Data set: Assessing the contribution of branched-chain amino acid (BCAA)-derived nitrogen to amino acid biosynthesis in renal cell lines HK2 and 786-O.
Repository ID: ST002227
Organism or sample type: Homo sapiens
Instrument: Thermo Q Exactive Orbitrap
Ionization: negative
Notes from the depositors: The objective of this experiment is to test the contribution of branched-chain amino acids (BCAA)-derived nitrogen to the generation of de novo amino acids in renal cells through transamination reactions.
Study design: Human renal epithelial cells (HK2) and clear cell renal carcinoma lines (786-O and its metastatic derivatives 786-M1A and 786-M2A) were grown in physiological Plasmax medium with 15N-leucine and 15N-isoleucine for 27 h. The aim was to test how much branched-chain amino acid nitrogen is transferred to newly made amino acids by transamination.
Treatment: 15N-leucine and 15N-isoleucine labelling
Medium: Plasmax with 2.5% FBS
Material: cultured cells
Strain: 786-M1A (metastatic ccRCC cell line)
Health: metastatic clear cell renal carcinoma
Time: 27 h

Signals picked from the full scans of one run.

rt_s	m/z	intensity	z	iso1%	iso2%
4	94.980	3.7e6	-	-	-
9	91.022	1.7e6	-	-	-
41	94.980	4.0e6	-	-	-
42	87.045	1.2e6	-	-	-
48	91.022	1.7e6	-	-	-
51	94.980	4.0e6	-	-	-
55	172.957	2.6e6	-	-	-
58	91.022	1.8e6	-	-	-
63	87.045	1.3e6	-	-	-
70	87.045	1.2e6	-	-	-
71	172.957	2.6e6	-	-	-
71	115.076	1.7e6	-	-	-
71	91.022	1.7e6	-	-	-
75	94.980	4.6e6	-	-	-
77	91.022	1.8e6	-	-	-
77	115.076	1.8e6	-	-	-
84	473.281	2.1e7	1	30	5
84	535.282	1.7e6	1	28	7
84	311.168	1.1e6	1	18	4
84	325.183	9.9e5	1	21	6
85	265.147	2.7e6	1	12	4
85	283.263	1.6e6	1	17	-
87	255.232	3.3e6	1	17	2
87	123.902	1.5e6	-	-	-
88	251.095	1.2e6	1	12	5
89	388.155	3.7e6	1	25	4
89	293.175	1.6e6	1	19	-
92	528.272	1.4e6	1	31	-
92	552.272	1.1e6	1	32	-
92	393.228	1.0e6	1	24	-
93	395.243	6.8e6	1	24	3
93	205.159	2.8e6	1	15	-
94	157.123	1.5e6	1	10	-
94	524.277	1.0e6	1	30	-
96	500.277	1.4e6	1	27	-
97	339.180	1.7e6	1	19	-
98	165.040	1.0e6	1	4	9
102	237.124	4.3e6	1	13	-
102	129.055	1.9e6	1	7	-
103	231.080	1.6e6	-	-	-
103	174.059	1.1e6	-	-	-
105	183.081	2.6e8	1	10	1
105	182.075	1.0e7	-	-	-
105	139.092	7.3e6	1	7	-
105	367.171	4.0e6	1	19	3
105	190.054	2.3e6	1	10	4
105	217.064	1.4e6	-	-	-
105	87.045	1.3e6	-	-	-
105	389.153	1.2e6	1	16	-
106	357.047	2.4e6	1	12	5
107	402.192	2.2e6	1	16	-
110	218.103	2.5e7	1	9	1
111	194.905	1.9e6	-	-	-
111	116.928	1.4e6	-	-	-
111	90.971	1.1e6	-	-	-
114	94.980	6.0e6	-	-	-
114	172.957	3.6e6	-	-	-
118	75.008	3.1e6	-	-	-
119	91.022	1.9e6	-	-	-
123	139.092	1.4e6	-	-	-
123	87.045	1.3e6	-	-	-
127	143.107	1.1e6	-	-	-
128	75.008	1.5e7	-	-	-
130	101.060	1.8e6	-	-	-
137	101.060	1.8e6	-	-	-
137	100.985	1.2e6	-	-	-
142	75.008	1.6e7	-	-	-
146	75.008	1.6e7	1	5	2
147	157.123	1.0e6	-	-	-
148	93.034	2.5e6	-	-	-
151	115.076	2.0e6	-	-	-
151	143.107	1.3e6	-	-	-
152	91.022	2.0e6	-	-	-
153	157.123	1.2e6	-	-	-
154	114.936	1.1e6	-	-	-
157	237.124	4.5e6	1	14	-
157	160.043	1.0e6	-	-	-
157	421.213	9.7e5	-	-	-
158	183.081	5.2e8	1	10	1
158	182.075	1.9e7	-	-	-
158	367.171	1.6e7	-	-	-
158	139.092	1.4e7	1	8	-
158	353.048	5.6e6	1	22	5
158	389.153	3.6e6	1	21	2
158	205.063	2.4e6	1	10	-
158	101.060	2.3e6	-	-	-
158	190.054	1.9e6	-	-	-
158	133.991	1.3e6	-	-	-
158	176.038	1.2e6	-	-	-
158	283.007	1.2e6	-	-	-
158	217.064	1.1e6	1	15	-
158	121.029	1.0e6	-	-	-
158	402.192	9.9e5	1	22	-
159	139.092	1.0e7	1	11	-
159	87.045	1.5e6	-	-	-
161	94.980	4.3e6	-	-	-
161	357.047	2.0e6	1	16	6
167	94.980	5.0e6	-	-	-
167	172.957	1.8e6	-	-	-
171	91.022	1.8e6	-	-	-
